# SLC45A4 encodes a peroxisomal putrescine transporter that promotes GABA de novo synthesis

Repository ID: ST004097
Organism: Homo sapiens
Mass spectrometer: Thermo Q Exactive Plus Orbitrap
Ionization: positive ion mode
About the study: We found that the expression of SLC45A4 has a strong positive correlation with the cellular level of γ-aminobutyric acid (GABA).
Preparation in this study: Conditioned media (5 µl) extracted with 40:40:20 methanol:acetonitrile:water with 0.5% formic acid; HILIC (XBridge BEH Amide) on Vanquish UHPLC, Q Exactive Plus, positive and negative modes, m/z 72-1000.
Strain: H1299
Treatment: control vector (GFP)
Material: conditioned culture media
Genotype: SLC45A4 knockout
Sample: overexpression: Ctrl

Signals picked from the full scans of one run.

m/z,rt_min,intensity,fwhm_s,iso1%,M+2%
325.212,19.40,4.4e4,154,-,-
173.079,19.57,1.7e5,133,-,-
253.191,19.59,4.6e4,177,-,-
115.095,19.61,6.0e4,310,-,-
390.046,19.62,5.5e4,209,-,-
179.057,19.69,4.7e4,150,-,-
179.127,19.72,4.6e4,50,-,-
550.629,19.73,1.2e5,46,-,-
151.123,19.74,4.8e4,208,-,-
225.196,19.74,4.3e4,187,-,-
250.058,19.81,8.3e4,139,-,-
368.064,19.81,5.5e4,163,-,-
217.107,19.83,9.5e4,5,-,-
551.632,19.83,4.9e4,47,-,-
217.107,19.86,9.5e4,3,-,-
103.132,19.89,9.1e4,62,-,-
269.090,19.89,4.3e4,135,-,-
178.134,19.93,2.1e5,39,-,-
116.144,20.05,2.0e5,63,-,-
129.077,20.11,6.2e4,80,-,-
183.161,20.27,4.1e4,53,-,-
143.118,20.37,9.4e4,100,-,-
89.116,20.42,1.3e5,42,-,-
102.067,20.52,2.3e5,58,-,-
180.138,20.55,5.0e4,195,-,-
158.154,20.63,2.0e5,141,-,-
672.409,20.78,4.2e4,17,-,-
368.255,20.92,4.5e4,110,-,-
252.171,21.07,8.0e4,40,-,-
93.022,21.19,4.4e4,20,-,-
116.090,21.29,1.0e5,48,-,-
236.125,21.41,1.4e5,51,-,-
721.507,21.44,5.3e4,68,-,-
255.120,21.46,2.0e5,29,-,-
177.143,21.52,4.7e4,31,-,-
227.187,21.53,1.3e5,33,-,-
153.090,21.55,2.2e5,21,-,-
155.087,21.55,7.3e4,21,-,-
421.281,21.55,5.1e4,99,-,-
322.198,21.55,4.2e4,38,-,-
218.023,21.56,4.4e4,38,-,-
253.176,21.57,1.5e5,40,-,-
254.136,21.57,1.5e5,25,-,-
180.109,21.57,1.4e5,20,-,-
297.202,21.57,5.3e4,24,-,-
457.304,21.57,5.0e4,121,-,-
179.035,21.57,4.2e4,12,-,-
552.911,21.70,4.6e4,8,-,-
188.118,21.85,4.1e4,11,-,-
